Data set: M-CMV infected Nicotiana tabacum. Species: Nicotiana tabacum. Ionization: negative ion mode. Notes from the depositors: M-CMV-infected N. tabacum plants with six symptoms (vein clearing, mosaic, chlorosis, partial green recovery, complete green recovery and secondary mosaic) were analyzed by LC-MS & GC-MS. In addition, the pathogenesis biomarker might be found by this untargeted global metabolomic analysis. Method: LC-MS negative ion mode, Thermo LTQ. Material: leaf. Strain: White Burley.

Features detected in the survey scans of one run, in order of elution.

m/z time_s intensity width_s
153.0 44 8.9e3 3
298.9 44 6.2e3 5
355.1 44 1.0e4 3
160.9 45 1.2e5 8
260.8 45 2.8e4 7
114.0 45 1.1e4 2
415.2 45 9.9e4 2
453.2 45 2.2e4 2
437.2 45 1.2e4 3
260.2 45 1.1e4 5
258.9 45 8.5e3 2
157.1 45 7.6e3 206
275.0 46 7.1e3 3
253.1 46 6.0e4 3
334.9 46 6.0e3 3
177.0 46 5.9e3 17
134.1 46 5.9e3 9
159.1 46 6.3e3 6
158.1 47 1.7e4 3
219.9 47 6.0e3 3
284.1 47 6.0e3 3
118.9 48 2.0e4 20
188.0 48 1.2e4 2
204.1 48 6.1e3 3
236.6 48 6.0e3 13
173.1 49 9.6e3 3
341.1 49 7.3e4 2
363.1 50 6.8e3 2
98.3 51 8.7e3 2
116.1 52 1.3e4 3
222.7 53 3.1e4 23
311.0 53 5.8e3 2
174.1 53 8.5e3 2
304.0 54 5.9e3 2
329.1 57 8.2e3 2
150.9 64 3.7e5 2
208.9 64 1.8e4 3
312.7 64 8.7e3 5
312.6 65 8.2e3 4
269.0 65 6.1e3 3
246.9 70 4.5e4 1
123.0 70 3.0e4 4
218.0 71 1.3e5 2
309.1 71 1.8e4 2
203.0 71 5.9e3 2
167.9 71 4.9e4 2
180.0 71 8.2e3 5
150.0 74 1.0e4 4
187.1 75 2.5e4 2
242.0 75 9.7e3 3
244.0 77 2.1e4 2
208.0 78 8.5e3 2
500.2 80 1.1e4 2
328.9 80 8.0e3 1
243.0 82 3.5e5 2
315.1 82 1.9e4 2
304.8 82 1.2e4 2
283.2 82 1.1e4 2
111.0 82 9.1e3 3
286.5 82 8.9e3 1
306.0 83 2.4e4 2
279.1 83 1.3e4 2
133.0 83 7.1e5 2
377.1 83 1.5e4 1
191.0 83 8.0e3 3
130.1 84 3.6e4 2
218.1 86 8.0e4 2
236.9 86 1.6e4 2
242.9 87 6.3e4 2
346.1 87 3.9e4 1
216.0 88 7.9e3 2
385.1 95 4.1e4 1
138.0 95 6.6e3 2
282.1 95 2.3e4 2
250.8 96 5.8e3 2
134.0 96 2.7e5 2
197.0 96 2.2e4 2
268.9 96 6.0e3 2
293.1 97 1.2e4 2
260.9 98 1.1e4 2
232.1 98 9.9e3 2
282.0 98 1.1e4 2
446.2 100 1.1e4 2
293.0 100 1.7e4 2
430.2 102 6.5e3 2
136.0 103 7.9e3 4
330.1 103 2.1e4 1
187.1 105 6.7e3 2
230.9 105 6.0e3 2
339.1 106 9.4e3 3
307.1 108 1.7e4 2
251.1 108 1.4e4 1
355.0 113 1.4e4 1
172.1 115 1.7e5 2
171.2 115 1.0e5 2
170.1 115 6.0e4 2
169.1 115 2.2e4 2
164.0 117 8.5e4 2
337.1 117 1.1e4 2
241.1 121 8.1e3 2
